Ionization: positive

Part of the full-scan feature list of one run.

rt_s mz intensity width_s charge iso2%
994 565.556 6.3e1 5 - -
994 611.622 5.2e1 3 - -
994 589.545 4.9e1 15 - -
994 670.621 4.6e1 8 - -
994 338.341 3.4e1 7 - -
994 136.020 2.1e1 6 - -
995 551.541 4.9e1 4 - -
995 553.549 4.5e1 2 - -
995 716.695 3.8e1 11 - -
995 617.462 2.9e1 4 - -
995 514.529 2.5e1 6 - -
995 770.847 2.2e1 6 - -
995 458.462 1.5e1 3 - -
995 595.601 6.6e1 6 - -
995 678.676 6.0e1 7 - -
995 573.506 3.9e1 9 - -
995 518.471 3.5e1 7 - -
995 487.363 3.4e1 4 - -
995 625.645 3.3e1 5 - -
995 541.556 3.2e1 3 - -
995 542.558 3.2e1 7 - -
995 421.323 2.1e1 7 - -
995 102.128 1.4e1 5 - -
996 588.537 6.6e1 6 - -
996 623.626 5.9e1 14 - -
996 563.530 4.9e1 8 - -
996 498.504 4.1e1 9 - -
996 680.687 4.0e1 5 - -
996 706.703 3.6e1 6 - -
996 482.479 3.3e1 10 - -
996 616.133 3.0e1 3 - -
996 527.538 2.4e1 4 - -
996 355.283 2.3e1 3 - -
996 624.205 6.9e1 4 - -
996 406.326 6.5e1 8 - -
996 539.528 5.6e1 8 - -
996 587.529 3.8e1 3 - -
996 634.859 2.6e1 6 - -
996 802.791 2.5e1 3 - -
997 510.499 6.3e1 5 - -
997 570.591 4.7e1 4 - -
997 569.582 4.7e1 10 - -
997 494.470 4.3e1 12 - -
997 572.507 4.2e1 3 - -
997 612.525 3.3e1 4 - -
997 495.462 2.3e1 4 - -
997 651.648 4.1e1 3 - -
997 129.987 3.4e1 7 - -
997 555.568 3.4e1 5 - -
997 521.478 3.2e1 5 - -
997 689.670 2.6e1 3 - -
997 726.693 2.4e1 13 - -
997 513.519 2.2e1 6 - -
997 466.431 1.8e1 5 - -
998 644.604 6.6e1 5 - -
998 664.661 6.4e1 3 - -
998 526.535 5.9e1 4 - -
998 469.927 3.3e1 7 - -
998 504.449 2.3e1 5 - -
998 697.638 2.3e1 4 - -
998 605.584 7.2e1 14 - -
998 624.641 6.6e1 16 - -
998 619.596 6.3e1 23 - -
998 567.564 6.0e1 11 - -
998 690.683 5.1e1 11 - -
998 441.336 3.7e1 5 - -
998 629.570 3.2e1 4 - -
998 605.893 2.5e1 10 - -
999 265.962 6.8e1 8 - -
999 658.617 6.7e1 6 - -
999 397.321 4.3e1 7 - -
999 353.306 3.3e1 5 - -
999 728.710 2.7e1 4 - -
1000 664.677 6.4e1 3 - -
1000 663.653 5.4e1 3 - -
1000 560.521 5.3e1 3 - -
1000 623.635 5.1e1 5 - -
1000 670.625 4.7e1 13 - -
1000 683.632 2.5e1 3 - -
1000 486.498 2.3e1 8 - -
1000 557.488 2.1e1 3 - -
1000 465.406 1.6e1 6 - -
1000 707.475 1.4e1 5 - -
1000 600.550 5.4e1 11 - -
1000 716.714 4.6e1 4 - -
1000 611.630 3.5e1 5 - -
1000 167.035 2.4e1 3 - -
1000 533.481 2.4e1 4 - -
1000 715.685 2.3e1 3 - -
1000 427.285 1.7e1 5 - -
1001 593.576 7.1e1 16 - -
1001 643.599 3.9e1 8 - -
1001 682.622 2.7e1 6 - -
1001 480.447 2.6e1 6 - -
1001 505.442 1.6e1 4 - -
1001 529.552 1.5e1 5 - -
1001 662.660 6.9e1 9 - -
1001 690.694 5.4e1 3 - -
1001 575.535 4.5e1 6 - -
1001 338.344 3.0e1 11 - -
